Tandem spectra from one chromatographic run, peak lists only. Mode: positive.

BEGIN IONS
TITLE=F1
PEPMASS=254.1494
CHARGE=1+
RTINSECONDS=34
70.0656 8
123.0917 18
153.1022 19
167.1182 20
194.1290 9
195.1129 100
196.0966 7
196.1148 4
209.1286 8
212.1396 16
226.8958 5
254.1484 71
END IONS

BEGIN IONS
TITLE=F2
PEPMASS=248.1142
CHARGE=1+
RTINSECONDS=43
72.9786 1
84.9600 17
174.9007 8
192.9106 23
210.9217 7
215.0809 2
217.0969 2
220.9055 7
224.9295 2
230.1040 20
231.2502 2
237.9089 2
238.9164 2
248.1146 100
END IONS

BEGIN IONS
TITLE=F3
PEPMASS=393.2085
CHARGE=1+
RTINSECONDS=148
55.0456 4
70.0654 14
72.0812 10
75.0006 4
104.9900 5
143.8362 5
185.1649 9
189.7729 6
189.7916 6
279.1326 7
393.2109 100
END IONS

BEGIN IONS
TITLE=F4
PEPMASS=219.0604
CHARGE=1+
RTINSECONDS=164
54.9924 5
217.0739 6
219.0608 100
END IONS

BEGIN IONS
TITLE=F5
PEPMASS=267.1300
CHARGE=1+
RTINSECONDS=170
83.1077 4
93.9912 5
109.0823 5
143.9473 4
165.1021 100
169.0697 5
183.1130 7
207.0984 21
207.1130 64
225.1227 33
227.0375 6
245.0482 7
END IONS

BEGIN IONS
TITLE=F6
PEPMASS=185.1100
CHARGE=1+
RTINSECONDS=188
84.9599 100
102.9703 20
125.9865 7
143.9967 14
162.0076 14
END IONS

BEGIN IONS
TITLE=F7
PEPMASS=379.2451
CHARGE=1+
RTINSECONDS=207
104.9046 8
146.9354 8
299.1258 21
316.9012 8
379.2472 100
END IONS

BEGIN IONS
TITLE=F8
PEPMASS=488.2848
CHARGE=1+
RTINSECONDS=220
110.0714 8
178.0977 24
180.1021 4
184.1080 6
196.1082 100
197.1112 5
345.1444 6
END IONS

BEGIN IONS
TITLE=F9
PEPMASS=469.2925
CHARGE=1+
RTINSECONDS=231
58.9195 5
91.9115 5
162.0388 6
345.1449 36
345.1828 51
469.2939 100
END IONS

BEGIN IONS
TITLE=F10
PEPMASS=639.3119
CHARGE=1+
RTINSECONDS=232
212.0660 57
224.0659 81
345.1552 100
346.1574 10
389.1447 62
390.1494 6
470.2384 19
514.2283 42
515.2277 7
639.3165 8
END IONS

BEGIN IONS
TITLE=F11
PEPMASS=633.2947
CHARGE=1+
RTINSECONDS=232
134.0965 6
167.9307 4
224.0597 9
383.1280 100
384.1338 10
401.1388 50
508.2107 32
633.2960 11
END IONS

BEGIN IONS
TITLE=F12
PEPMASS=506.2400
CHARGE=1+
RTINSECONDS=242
171.0919 25
203.0819 4
309.1590 6
383.1911 7
393.9070 4
401.2008 22
419.2106 22
437.2169 5
465.2173 26
483.2268 100
484.2291 6
END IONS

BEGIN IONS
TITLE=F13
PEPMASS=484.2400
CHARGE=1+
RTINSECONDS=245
108.0442 4
126.0914 5
152.0712 14
180.1021 4
193.0605 34
271.1436 4
331.1670 21
359.1606 100
360.1634 7
END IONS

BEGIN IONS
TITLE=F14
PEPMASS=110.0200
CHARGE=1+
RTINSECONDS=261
67.0546 10
77.9990 13
87.0042 100
96.0094 13
END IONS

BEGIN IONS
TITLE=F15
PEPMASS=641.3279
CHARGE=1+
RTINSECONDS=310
212.0660 32
224.0660 100
225.0701 5
315.1675 19
337.1498 63
338.1537 6
349.1504 10
END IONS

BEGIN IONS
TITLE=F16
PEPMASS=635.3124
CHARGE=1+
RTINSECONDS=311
224.0598 20
242.0700 6
331.1341 17
343.1403 7
349.1437 100
350.1474 6
367.1541 27
385.1436 7
456.2163 7
510.2265 12
END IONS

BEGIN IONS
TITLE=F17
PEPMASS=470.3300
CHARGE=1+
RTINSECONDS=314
171.1381 100
429.2292 10
447.2423 34
END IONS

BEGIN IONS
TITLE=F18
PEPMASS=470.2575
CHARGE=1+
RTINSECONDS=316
58.0612 4
107.0858 6
136.8558 5
318.2917 5
429.2320 21
447.2422 100
448.2437 10
END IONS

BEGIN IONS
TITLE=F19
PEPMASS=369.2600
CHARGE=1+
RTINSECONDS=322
56.9775 6
149.9059 7
305.1417 34
323.1525 10
369.2620 100
END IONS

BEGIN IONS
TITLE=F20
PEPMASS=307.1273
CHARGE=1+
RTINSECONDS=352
90.9768 6
126.1070 6
159.0395 67
219.2221 7
239.8129 6
307.1283 100
END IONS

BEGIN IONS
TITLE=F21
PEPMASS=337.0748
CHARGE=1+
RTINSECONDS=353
59.0431 2
80.9483 2
185.0336 2
224.9389 2
281.0508 2
292.1394 2
299.0610 9
330.1894 2
337.0749 100
END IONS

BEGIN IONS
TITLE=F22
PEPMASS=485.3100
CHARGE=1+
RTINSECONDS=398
53.0535 4
68.0660 4
105.0697 4
243.2619 5
385.2709 7
413.0436 5
485.3064 100
END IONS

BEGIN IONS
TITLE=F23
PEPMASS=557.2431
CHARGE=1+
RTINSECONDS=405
60.9539 4
75.9146 5
82.0867 5
90.9766 64
174.0052 5
388.0372 6
421.2687 100
422.2737 10
474.1700 6
489.2569 25
END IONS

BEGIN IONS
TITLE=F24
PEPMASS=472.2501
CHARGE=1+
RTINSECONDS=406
58.9929 16
64.9778 100
75.0265 31
86.0965 19
106.0069 23
200.9526 27
242.7849 23
342.1132 22
402.8030 27
431.2211 26
END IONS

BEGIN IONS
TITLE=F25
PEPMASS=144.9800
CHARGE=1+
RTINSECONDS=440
62.9295 19
103.9556 13
121.9661 100
144.9821 5
END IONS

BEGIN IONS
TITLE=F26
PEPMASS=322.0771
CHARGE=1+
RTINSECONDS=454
281.0509 13
283.0298 14
299.0613 100
300.0621 12
END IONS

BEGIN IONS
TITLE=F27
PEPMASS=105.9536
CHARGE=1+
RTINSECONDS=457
64.9277 100
70.9664 6
79.0547 12
END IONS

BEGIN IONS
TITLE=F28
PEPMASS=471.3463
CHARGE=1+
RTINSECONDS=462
123.0418 7
179.1043 100
311.2342 7
353.2791 11
354.2882 25
383.2925 6
397.3074 7
399.2899 7
453.3342 34
454.3391 6
471.3435 52
END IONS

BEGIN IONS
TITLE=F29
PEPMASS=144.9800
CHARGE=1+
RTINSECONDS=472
62.9295 20
103.9556 13
121.9662 100
144.9822 6
END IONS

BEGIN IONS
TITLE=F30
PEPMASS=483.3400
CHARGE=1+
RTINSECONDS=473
57.9191 4
58.0192 4
59.0222 4
64.9778 9
109.0159 5
159.9056 5
242.1514 5
263.2139 5
279.8509 4
321.2777 21
383.2924 80
465.3366 5
483.3363 100
END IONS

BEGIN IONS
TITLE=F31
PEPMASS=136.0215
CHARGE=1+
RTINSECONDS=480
107.0852 3
136.0216 100
END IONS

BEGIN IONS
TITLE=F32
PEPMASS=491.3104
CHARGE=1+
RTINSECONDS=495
66.0875 5
78.0392 5
82.9451 6
90.9767 30
141.0735 5
159.8695 5
190.7967 5
274.9908 5
339.1508 5
341.2430 32
359.1149 6
491.3119 100
END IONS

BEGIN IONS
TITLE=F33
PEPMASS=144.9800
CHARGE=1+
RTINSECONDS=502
62.9295 19
103.9556 13
121.9662 100
144.9822 6
END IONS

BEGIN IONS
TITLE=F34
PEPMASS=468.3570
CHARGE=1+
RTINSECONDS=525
80.9480 1
91.9130 1
164.9876 1
174.8003 1
184.1118 1
186.0653 14
278.7382 1
305.2809 11
340.2195 1
447.2579 1
468.3573 100
END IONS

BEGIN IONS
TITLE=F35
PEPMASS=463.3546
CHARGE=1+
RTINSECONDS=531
61.9685 5
79.0722 6
90.9766 11
235.2951 6
256.9466 5
272.7682 6
311.2344 12
422.3771 7
463.3548 100
END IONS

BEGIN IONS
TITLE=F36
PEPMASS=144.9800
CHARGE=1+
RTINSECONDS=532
62.9295 18
103.9555 13
121.9661 100
144.9821 6
END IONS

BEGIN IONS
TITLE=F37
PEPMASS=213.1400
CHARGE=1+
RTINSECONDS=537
53.8974 5
59.0699 6
88.0759 23
129.0479 28
131.0263 8
131.9301 11
145.0431 28
149.9404 25
195.1320 25
197.1099 8
213.1416 100
END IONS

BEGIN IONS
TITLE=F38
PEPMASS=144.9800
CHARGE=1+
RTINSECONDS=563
62.9295 19
103.9556 12
121.9662 100
144.9822 6
END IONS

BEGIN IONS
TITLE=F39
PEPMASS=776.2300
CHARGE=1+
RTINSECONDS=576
73.0471 64
91.0575 100
149.0450 17
167.0555 34
223.0639 35
225.0428 32
268.9780 9
281.0508 11
285.0095 68
299.0617 83
300.0623 8
341.0169 5
355.0703 87
356.0708 10
359.0282 51
360.0293 10
371.1013 20
429.0894 18
END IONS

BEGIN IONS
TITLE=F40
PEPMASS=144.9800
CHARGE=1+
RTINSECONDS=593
62.9295 19
103.9556 12
121.9661 100
144.9821 6
END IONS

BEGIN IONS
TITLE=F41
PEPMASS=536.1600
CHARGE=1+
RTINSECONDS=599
73.0472 9
91.0575 19
149.0451 21
167.0556 41
195.9704 9
223.0640 6
225.0428 5
239.0952 11
263.9584 8
281.0505 13
283.0305 4
299.0615 100
300.0612 12
331.9455 5
344.9771 13
359.0281 7
415.0366 6
END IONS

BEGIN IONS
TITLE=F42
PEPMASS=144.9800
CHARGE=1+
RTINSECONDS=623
62.9294 20
103.9556 14
121.9661 100
144.9821 6
END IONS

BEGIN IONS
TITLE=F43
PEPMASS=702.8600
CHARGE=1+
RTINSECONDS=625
90.9765 46
119.0633 5
158.9642 50
226.9521 100
354.7003 5
362.9272 6
576.4440 5
END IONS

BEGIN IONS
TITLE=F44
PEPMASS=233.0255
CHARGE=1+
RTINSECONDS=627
53.9906 6
75.9687 7
87.9771 59
104.0083 100
105.0037 12
147.0142 30
163.2110 7
174.1277 9
END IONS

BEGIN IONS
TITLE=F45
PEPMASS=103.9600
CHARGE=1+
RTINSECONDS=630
60.0811 4
62.9294 100
END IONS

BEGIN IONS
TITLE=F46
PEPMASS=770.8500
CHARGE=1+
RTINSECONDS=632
90.9768 46
91.9117 8
118.9881 6
158.9640 62
182.0139 6
226.9515 100
362.9249 6
408.8939 8
END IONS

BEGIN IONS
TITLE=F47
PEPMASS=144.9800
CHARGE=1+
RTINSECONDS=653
62.9295 18
103.9556 16
121.9662 100
144.9822 5
END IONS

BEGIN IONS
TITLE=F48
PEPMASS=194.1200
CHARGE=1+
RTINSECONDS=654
58.0657 10
64.9464 6
135.0442 62
194.1172 100
END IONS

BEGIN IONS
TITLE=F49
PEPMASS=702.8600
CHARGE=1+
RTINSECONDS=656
90.9766 70
158.9642 67
200.2434 6
226.9520 100
362.9256 7
460.8412 7
END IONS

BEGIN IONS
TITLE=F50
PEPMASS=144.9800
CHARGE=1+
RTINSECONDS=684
62.9295 20
103.9556 17
121.9662 100
144.9822 5
END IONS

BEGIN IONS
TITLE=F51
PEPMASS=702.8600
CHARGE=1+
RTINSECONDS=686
62.8991 4
62.9134 5
90.9768 42
119.9566 5
158.9645 55
187.2254 5
226.9518 100
END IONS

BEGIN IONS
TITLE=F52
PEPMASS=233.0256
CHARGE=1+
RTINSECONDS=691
52.9432 6
72.1021 7
87.9083 7
87.9772 64
104.0081 100
105.0038 10
147.0141 28
174.1279 9
175.0588 6
END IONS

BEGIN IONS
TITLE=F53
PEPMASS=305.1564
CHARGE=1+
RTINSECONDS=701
52.0041 4
83.0857 6
87.9773 6
91.0544 12
195.9706 11
305.1566 100
END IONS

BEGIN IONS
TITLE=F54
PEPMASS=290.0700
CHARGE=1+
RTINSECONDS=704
90.9767 16
125.9974 17
139.9221 5
143.0085 4
150.9930 4
163.0180 10
166.9701 10
222.0027 5
265.0432 25
267.0582 100
287.8713 4
290.0738 7
END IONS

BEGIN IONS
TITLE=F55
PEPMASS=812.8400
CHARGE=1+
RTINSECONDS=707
64.9778 53
90.9768 12
158.9642 7
200.9523 100
226.9514 7
336.9278 24
404.9156 6
END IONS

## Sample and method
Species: Rattus norvegicus
Mass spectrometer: Q Exactive
Preparation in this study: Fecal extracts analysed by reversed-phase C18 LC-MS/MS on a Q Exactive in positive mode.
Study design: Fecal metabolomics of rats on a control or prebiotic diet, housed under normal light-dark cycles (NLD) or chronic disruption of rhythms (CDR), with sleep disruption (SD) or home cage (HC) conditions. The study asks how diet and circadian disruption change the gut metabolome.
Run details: setting: normal light-dark cycle; material: feces; treatment: control diet
Study: ONR Primary - Rat - fecal
MassIVE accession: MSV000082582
